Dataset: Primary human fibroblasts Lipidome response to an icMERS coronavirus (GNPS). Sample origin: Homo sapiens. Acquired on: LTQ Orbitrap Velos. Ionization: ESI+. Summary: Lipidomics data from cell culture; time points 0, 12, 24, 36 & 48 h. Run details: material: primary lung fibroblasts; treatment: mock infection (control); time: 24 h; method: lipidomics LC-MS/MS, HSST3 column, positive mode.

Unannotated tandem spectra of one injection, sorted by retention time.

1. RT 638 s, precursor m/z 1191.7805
1104.9462 ... 1000
1046.9015 ... 596
1160.9364 ... 345
858.8135 ... 344
1092.0482 ... 278
1107.6500 ... 256
1156.4128 ... 253
1132.4209 ... 243
515.3049 ... 239
502.3156 ... 235
856.6488 ... 201
879.7133 ... 195
1106.8649 ... 191
792.8594 ... 181

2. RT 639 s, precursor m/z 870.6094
783.6063 ... 1000
685.7744 ... 967
838.5115 ... 759
853.5315 ... 702
861.7373 ... 600
852.6455 ... 544
803.6614 ... 522
810.9373 ... 518
840.6948 ... 364
721.5869 ... 358
324.2695 ... 305
691.5688 ... 269
835.4297 ... 267
754.2988 ... 263

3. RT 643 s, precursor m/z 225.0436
207.1129 ... 1000
123.0554 ... 805
141.0660 ... 649
105.0337 ... 390
197.0961 ... 343
209.0292 ... 308
166.9577 ... 252
165.0547 ... 229
124.0395 ... 186
211.0076 ... 159
208.1172 ... 144
119.0493 ... 130
147.0442 ... 115

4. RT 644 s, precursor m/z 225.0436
209.0945 ... 1000
207.2227 ... 837
208.1232 ... 192
165.1771 ... 95
151.0991 ... 81
211.0226 ... 78
179.2196 ... 76
197.0453 ... 70
189.2041 ... 68
137.1634 ... 64
123.0723 ... 57
167.1839 ... 57
210.0824 ... 46
141.1064 ... 36

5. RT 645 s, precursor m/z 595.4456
144.0235 ... 1000
204.0814 ... 863
535.4521 ... 719
577.3409 ... 292
595.4396 ... 282
537.3930 ... 248
563.4209 ... 108
578.3019 ... 95
203.0589 ... 78
493.2650 ... 67
549.5606 ... 57
463.3299 ... 57
507.3510 ... 56
407.3960 ... 52

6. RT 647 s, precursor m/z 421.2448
319.1709 ... 1000
376.3128 ... 922
337.1813 ... 185
403.3068 ... 99
375.3261 ... 83
320.1596 ... 35
404.2776 ... 24
377.3286 ... 21

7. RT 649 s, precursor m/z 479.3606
392.2551 ... 1000
308.1973 ... 708
374.2440 ... 401
102.1281 ... 43
103.1306 ... 35
106.9083 ... 35
205.1523 ... 29
200.7808 ... 26
460.7027 ... 26
352.2227 ... 25
108.9099 ... 25
211.1068 ... 23
122.0662 ... 23
359.8126 ... 23

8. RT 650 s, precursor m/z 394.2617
310.2031 ... 1000
376.2502 ... 635
309.2005 ... 489
394.2616 ... 408
282.2012 ... 237
281.1958 ... 203
308.1975 ... 136
239.1985 ... 70
208.1161 ... 39
140.1069 ... 30
374.2499 ... 29

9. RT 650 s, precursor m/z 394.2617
376.3013 ... 1000
375.3224 ... 125
377.2987 ... 101
310.2154 ... 98
281.2249 ... 83
282.2424 ... 62
309.2532 ... 61
374.3129 ... 55

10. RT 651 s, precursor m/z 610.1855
355.0704 ... 1000
285.0100 ... 282
221.0844 ... 238
299.0621 ... 221
149.0451 ... 165
239.0951 ... 161
281.0514 ... 114
400.9854 ... 108
415.0369 ... 101
418.9959 ... 85
167.0556 ... 52
344.9774 ... 48
266.9991 ... 33
225.0430 ... 26

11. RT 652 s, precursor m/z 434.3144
350.2439 ... 1000
102.1279 ... 529
376.2602 ... 244
266.1866 ... 237
98.9845 ... 226
308.1960 ... 61
139.0724 ... 38
208.9525 ... 28
151.0733 ... 28
416.2842 ... 26
123.0810 ... 26
165.1022 ... 23
97.0648 ... 22
221.1487 ... 22

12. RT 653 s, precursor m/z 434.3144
350.2786 ... 1000
416.4084 ... 272
323.0422 ... 218
376.3120 ... 209
417.4065 ... 166
321.0131 ... 89
399.1820 ... 84
332.2518 ... 83
402.3219 ... 70
102.0876 ... 67
375.4112 ... 64
323.9631 ... 62
325.0460 ... 58
321.8716 ... 55

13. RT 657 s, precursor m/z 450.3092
392.2545 ... 1000
308.1971 ... 583
374.2440 ... 382
377.2600 ... 39
363.2972 ... 37
182.9111 ... 29
396.2999 ... 28
170.1396 ... 26
250.2925 ... 24
408.8071 ... 24
401.3564 ... 23
309.8413 ... 23
283.1985 ... 22
281.8437 ... 22

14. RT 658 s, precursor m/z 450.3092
392.3305 ... 1000
441.4610 ... 151
432.3669 ... 136
376.3824 ... 45
433.3846 ... 44
363.3921 ... 38
393.2566 ... 33
377.4135 ... 31
362.3943 ... 31
404.4547 ... 21

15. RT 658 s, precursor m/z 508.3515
490.9470 ... 1000
223.1330 ... 775
175.9485 ... 296
135.0810 ... 281
131.0607 ... 217
462.9465 ... 200
489.9516 ... 189
116.1068 ... 130
353.9598 ... 114
242.9322 ... 112
429.0038 ... 101
106.9045 ... 98
426.9825 ... 98
260.8183 ... 94

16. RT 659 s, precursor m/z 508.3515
491.3783 ... 1000
490.5171 ... 195
223.1199 ... 123
450.3973 ... 49
421.3931 ... 42
449.2454 ... 27
476.4454 ... 26
393.3264 ... 23
472.5251 ... 23
396.3348 ... 23
499.5294 ... 21

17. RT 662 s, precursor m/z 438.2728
339.2362 ... 1000
394.2611 ... 452
338.2324 ... 357
310.2031 ... 317
357.1478 ... 286
376.2498 ... 240
299.2037 ... 212
298.2009 ... 211
95.0854 ... 180
309.1976 ... 164
123.0411 ... 129
169.1347 ... 115
96.0805 ... 115
98.9844 ... 106

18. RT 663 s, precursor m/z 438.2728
422.2846 ... 1000
421.2923 ... 399
394.2971 ... 292
339.3060 ... 121
393.3487 ... 97
338.3004 ... 79
379.2685 ... 62
381.3295 ... 53
407.2770 ... 51
351.3323 ... 40
299.1794 ... 31
209.1421 ... 31
325.2353 ... 31
383.3609 ... 30

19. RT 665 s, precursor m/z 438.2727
338.2332 ... 1000
393.2584 ... 753
309.2008 ... 463
375.2482 ... 353
298.2019 ... 319
308.1973 ... 205
96.0809 ... 91
392.2546 ... 64
97.0844 ... 45
169.1327 ... 44
374.2466 ... 34
227.0853 ... 33
295.2517 ... 27
166.0074 ... 25

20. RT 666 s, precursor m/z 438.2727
421.2683 ... 1000
393.2644 ... 454
338.2339 ... 197
420.4073 ... 90
392.3659 ... 89
298.2596 ... 47
378.2728 ... 21

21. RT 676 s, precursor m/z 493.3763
475.3805 ... 1000
392.2759 ... 955
102.0792 ... 724
484.8904 ... 681
476.2818 ... 657
433.2863 ... 429
435.2692 ... 379
485.5150 ... 254
417.4555 ... 230
373.3804 ... 156
419.3874 ... 146
461.3395 ... 113
457.3823 ... 103
431.3966 ... 96

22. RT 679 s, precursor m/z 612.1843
357.0678 ... 1000
355.0703 ... 594
356.0708 ... 351
221.0844 ... 254
285.0099 ... 250
149.0450 ... 232
239.0951 ... 186
299.0620 ... 185
287.0070 ... 183
301.0595 ... 149
281.0513 ... 131
402.9830 ... 130
417.0356 ... 114
223.0804 ... 106

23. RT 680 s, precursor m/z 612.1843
357.0841 ... 1000
355.0933 ... 506
356.0956 ... 345
579.0925 ... 92
595.3311 ... 88
594.4629 ... 60
604.0432 ... 53
373.2011 ... 47
281.1305 ... 47
283.0610 ... 45
221.2202 ... 36
554.4136 ... 33
552.3669 ... 32
371.1678 ... 31

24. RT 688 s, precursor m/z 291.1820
235.0592 ... 1000
273.1630 ... 423
179.0348 ... 204
221.2027 ... 160
169.1178 ... 83
274.1305 ... 74
263.1673 ... 62
249.2909 ... 59
245.2030 ... 56
259.1733 ... 46
149.1407 ... 39
193.1532 ... 38
233.2530 ... 33
255.2760 ... 28

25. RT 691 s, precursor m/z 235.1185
217.1554 ... 1000
118.1317 ... 174
179.1353 ... 156
151.0526 ... 111
135.0657 ... 106
193.1769 ... 102
165.1292 ... 100
175.1017 ... 98
189.1700 ... 97
177.1071 ... 96
149.0228 ... 96
161.1702 ... 63
97.0702 ... 50
122.9839 ... 50

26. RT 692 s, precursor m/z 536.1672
299.0621 ... 1000
281.0515 ... 555
149.0451 ... 532
415.0370 ... 379
344.9768 ... 252
167.0556 ... 168
359.0290 ... 154
221.0845 ... 99
223.0637 ... 95
341.0182 ... 77
239.0949 ... 66
326.9661 ... 47
225.0434 ... 46
355.0706 ... 27

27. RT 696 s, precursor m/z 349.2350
331.2462 ... 1000
148.9852 ... 138
332.2059 ... 120
291.2520 ... 112
313.2888 ... 110
317.2816 ... 99
303.3537 ... 96
289.2448 ... 85
247.2698 ... 83
307.3409 ... 83
233.0619 ... 72
293.1978 ... 69
123.1640 ... 64
199.2183 ... 64

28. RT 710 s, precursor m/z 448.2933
390.2316 ... 1000
430.3377 ... 166
431.4488 ... 155
432.2499 ... 145
413.2503 ... 38
388.2271 ... 32
318.2448 ... 26
392.2406 ... 26
439.9984 ... 23
412.5080 ... 23
393.2488 ... 21
204.1590 ... 21
391.3727 ... 21
385.2944 ... 20

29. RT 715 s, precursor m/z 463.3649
446.1811 ... 1000
445.3174 ... 664
376.2824 ... 357
454.9531 ... 301
403.2937 ... 137
418.4093 ... 132
431.3120 ... 121
405.3673 ... 112
375.3093 ... 85
427.4640 ... 71
407.2273 ... 68
407.9925 ... 59
419.2375 ... 55
389.4471 ... 54

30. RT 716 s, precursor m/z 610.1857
355.0704 ... 1000
285.0100 ... 282
221.0845 ... 241
299.0621 ... 216
239.0950 ... 166
149.0451 ... 154
281.0515 ... 108
400.9852 ... 95
415.0371 ... 94
418.9959 ... 80
344.9768 ... 50
167.0556 ... 47
266.9993 ... 27
489.0566 ... 24

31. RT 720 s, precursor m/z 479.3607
392.3270 ... 1000
461.3735 ... 283
419.4345 ... 156
462.4665 ... 97
366.4436 ... 71
421.4640 ... 65
367.4023 ... 56
391.3264 ... 44
393.3855 ... 34
443.5083 ... 32
433.4141 ... 30
447.3614 ... 27
405.4181 ... 25
444.3155 ... 22

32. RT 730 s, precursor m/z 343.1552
325.2415 ... 1000
287.0542 ... 556
269.2495 ... 246
283.2136 ... 218
221.1750 ... 201
297.2482 ... 187
243.1419 ... 178
326.2861 ... 148
285.2368 ... 106
311.3193 ... 102
301.2903 ... 92
231.2313 ... 82
307.3128 ... 74
213.1615 ... 73

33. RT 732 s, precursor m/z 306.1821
288.2735 ... 1000
223.1415 ... 997
222.2073 ... 543
289.2056 ... 263
248.3108 ... 125
250.3163 ... 98
204.2335 ... 90
264.2516 ... 86
165.2003 ... 76
246.1725 ... 57
242.2617 ... 57
229.2216 ... 56
236.2379 ... 56
278.3166 ... 46

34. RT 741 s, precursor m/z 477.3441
390.2806 ... 1000
459.3657 ... 191
460.2743 ... 139
419.3342 ... 55
469.0594 ... 46
445.2528 ... 42
376.3982 ... 36
417.2994 ... 35
441.4586 ... 31
389.4749 ... 28
365.3898 ... 22
403.1393 ... 22

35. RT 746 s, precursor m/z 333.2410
233.1519 ... 1000
315.2405 ... 814
303.2529 ... 150
273.2216 ... 124
287.2393 ... 85
316.1906 ... 73
149.0664 ... 70
275.2791 ... 68
305.3640 ... 49
151.1034 ... 47
297.2173 ... 45
259.2359 ... 38
291.2289 ... 35
233.9092 ... 30

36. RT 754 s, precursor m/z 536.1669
299.0620 ... 1000
281.0514 ... 565
149.0450 ... 528
415.0369 ... 389
344.9767 ... 241
167.0556 ... 174
359.0289 ... 152
223.0636 ... 101
221.0845 ... 97
341.0179 ... 84
239.0950 ... 62
326.9656 ... 48
225.0428 ... 41
355.0706 ... 25

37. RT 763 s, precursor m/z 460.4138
348.3253 ... 1000
321.3275 ... 303
140.1064 ... 90
347.3646 ... 70
443.2875 ... 33
349.2789 ... 26

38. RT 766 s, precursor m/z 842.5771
133.0860 ... 1000
277.2165 ... 437
278.2197 ... 375
233.1900 ... 372
234.1933 ... 295
134.0894 ... 223
177.1121 ... 198
121.0649 ... 181
279.2224 ... 169
147.0804 ... 160
165.0911 ... 134
90.0632 ... 131
131.0704 ... 104
235.1967 ... 83

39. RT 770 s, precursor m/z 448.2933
140.1435 ... 1000
364.2602 ... 180
309.2754 ... 151
336.2878 ... 138
420.3809 ... 126
390.2383 ... 113
207.1015 ... 89
97.0651 ... 63
306.1811 ... 51
109.0754 ... 51
135.0805 ... 50
430.2467 ... 49
308.1983 ... 46
134.0567 ... 43

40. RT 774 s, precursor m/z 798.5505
133.0861 ... 1000
277.2168 ... 407
278.2197 ... 388
233.1903 ... 358
234.1935 ... 304
134.0895 ... 258
177.1123 ... 194
121.0650 ... 188
279.2229 ... 169
165.0912 ... 162
147.0806 ... 141
90.0633 ... 115
131.0705 ... 102
235.1968 ... 87

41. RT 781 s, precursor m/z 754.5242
133.0860 ... 1000
233.1901 ... 696
234.1933 ... 547
121.0649 ... 451
277.2165 ... 424
278.2197 ... 418
147.0805 ... 317
134.0893 ... 294
165.0910 ... 235
235.1966 ... 224
279.2228 ... 206
90.0632 ... 177
122.0684 ... 171
148.0838 ... 159

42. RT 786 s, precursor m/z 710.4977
133.0861 ... 1000
277.2168 ... 455
278.2197 ... 450
233.1902 ... 309
134.0894 ... 295
234.1937 ... 271
279.2230 ... 228
121.0650 ... 188
165.0915 ... 180
90.0633 ... 178
177.1120 ... 175
147.0807 ... 160
235.1976 ... 98
166.0944 ... 82

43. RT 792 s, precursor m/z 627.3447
609.5845 ... 1000
489.4104 ... 604
341.4218 ... 483
567.5446 ... 425
619.1235 ... 386
595.4831 ... 337
610.4922 ... 305
527.4709 ... 286
569.4025 ... 247
326.2361 ... 222
497.4829 ... 211
592.5177 ... 180
571.5238 ... 166
357.1757 ... 166

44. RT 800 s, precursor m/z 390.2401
306.2294 ... 1000
307.1619 ... 175
362.2792 ... 56
223.1369 ... 34

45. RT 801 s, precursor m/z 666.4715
133.0860 ... 1000
278.2197 ... 431
277.2166 ... 408
134.0894 ... 318
279.2229 ... 271
233.1902 ... 268
234.1934 ... 264
177.1121 ... 221
165.0911 ... 202
121.0649 ... 184
147.0805 ... 132
166.0944 ... 118
235.1967 ... 113
90.0632 ... 112

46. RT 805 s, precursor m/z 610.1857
355.0703 ... 1000
285.0099 ... 276
221.0845 ... 250
299.0621 ... 218
239.0951 ... 155
149.0450 ... 152
281.0514 ... 117
400.9854 ... 106
415.0368 ... 103
418.9957 ... 75
167.0556 ... 54
344.9767 ... 51
103.0392 ... 33
266.9990 ... 31

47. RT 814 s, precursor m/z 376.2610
358.2779 ... 1000
359.1735 ... 579
293.2749 ... 244
334.3449 ... 179
302.2123 ... 166
341.2384 ... 156
264.2308 ... 135
344.2399 ... 114
340.3885 ... 110
330.3989 ... 97
292.1706 ... 97
195.1910 ... 95
348.3099 ... 81
366.9513 ... 68

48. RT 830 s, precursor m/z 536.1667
299.0622 ... 1000
281.0515 ... 569
149.0451 ... 506
415.0370 ... 369
344.9768 ... 252
167.0556 ... 171
359.0290 ... 160
221.0845 ... 99
223.0637 ... 95
341.0181 ... 77
239.0951 ... 69
326.9665 ... 42
225.0430 ... 41
103.0391 ... 32

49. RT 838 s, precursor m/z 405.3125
170.1588 ... 1000
169.1449 ... 250
387.3618 ... 162
155.0793 ... 47
388.3634 ... 37
279.2916 ... 27
369.3175 ... 23
330.4090 ... 22
348.3657 ... 22

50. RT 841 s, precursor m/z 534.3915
133.0862 ... 1000
517.3649 ... 689
405.2393 ... 649
278.2200 ... 428
134.0895 ... 372
279.2231 ... 371
404.2370 ... 349
277.2172 ... 329
165.0911 ... 298
177.1124 ... 267
166.0947 ... 231
121.0653 ... 173
178.1156 ... 163
210.1209 ... 161

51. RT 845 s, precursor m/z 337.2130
319.3463 ... 1000
301.3022 ... 245
281.1542 ... 229
309.2498 ... 93
191.2365 ... 83
209.1628 ... 75
177.1801 ... 74
251.2337 ... 68
277.2658 ... 58
263.2307 ... 56
195.1316 ... 56
279.2412 ... 45
249.2536 ... 44
291.2791 ... 43

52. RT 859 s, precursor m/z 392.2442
308.1871 ... 1000
307.1850 ... 643
392.2469 ... 517
306.1818 ... 221
374.2430 ... 81
290.1830 ... 39
207.1118 ... 25
223.1262 ... 25
309.1745 ... 22

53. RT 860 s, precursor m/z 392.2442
307.1984 ... 1000
308.1732 ... 884
374.2611 ... 751
306.2137 ... 302
290.1888 ... 138
309.1479 ... 119
289.1876 ... 51
364.2609 ... 48
363.2750 ... 40
224.1490 ... 33
223.1563 ... 29

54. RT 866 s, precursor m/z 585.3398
216.1232 ... 1000
371.2181 ... 697
585.3390 ... 342
123.1170 ... 338
324.2175 ... 119
202.1074 ... 110
159.0654 ... 51
176.0920 ... 50
331.1868 ... 48
242.1389 ... 47
227.2007 ... 37
397.2332 ... 36
298.2018 ... 34
115.0391 ... 32

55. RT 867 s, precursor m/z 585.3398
371.2643 ... 1000
216.1091 ... 522
538.4742 ... 101
298.1999 ... 73
331.2296 ... 43
453.3890 ... 42
372.2341 ... 39
567.4443 ... 36
416.3345 ... 33
397.2526 ... 32
159.0318 ... 27

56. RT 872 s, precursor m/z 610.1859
285.0100 ... 1000
355.0704 ... 991
299.0621 ... 517
221.0844 ... 509
149.0451 ... 448
239.0951 ... 340
281.0515 ... 282
400.9852 ... 244
418.9959 ... 169
344.9770 ... 166
167.0556 ... 146
227.2008 ... 125
266.9992 ... 94
415.0368 ... 83

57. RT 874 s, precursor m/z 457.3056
399.3171 ... 1000
439.3815 ... 237
397.1794 ... 70
440.3894 ... 61
383.2604 ... 47
421.4179 ... 34
401.3710 ... 30
448.4474 ... 30
411.3870 ... 30
355.3149 ... 27
412.4118 ... 25
339.2935 ... 25
425.3104 ... 24
297.2240 ... 23

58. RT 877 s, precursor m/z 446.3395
317.1863 ... 1000
316.1840 ... 655
133.0860 ... 419
429.3117 ... 279
121.0649 ... 264
165.0911 ... 235
166.0946 ... 217
134.0894 ... 201
279.2226 ... 156
315.1797 ... 150
122.0681 ... 136
210.1210 ... 117
90.0633 ... 97
209.1171 ... 92

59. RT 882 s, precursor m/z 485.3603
467.4762 ... 1000
425.3118 ... 840
116.0513 ... 762
438.3521 ... 670
468.3415 ... 501
427.3519 ... 463
466.8242 ... 257
453.4030 ... 225
439.3743 ... 190
449.4497 ... 176
426.3242 ... 138
409.3901 ... 136
411.3005 ... 109
476.9316 ... 106

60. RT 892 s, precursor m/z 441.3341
423.3221 ... 1000
424.3834 ... 718
381.3289 ... 461
269.2344 ... 206
405.2863 ... 170
367.3421 ... 166
309.3614 ... 156
353.2932 ... 152
395.4205 ... 148
392.2690 ... 148
281.1167 ... 126
311.1544 ... 126
409.3542 ... 116
383.3237 ... 112
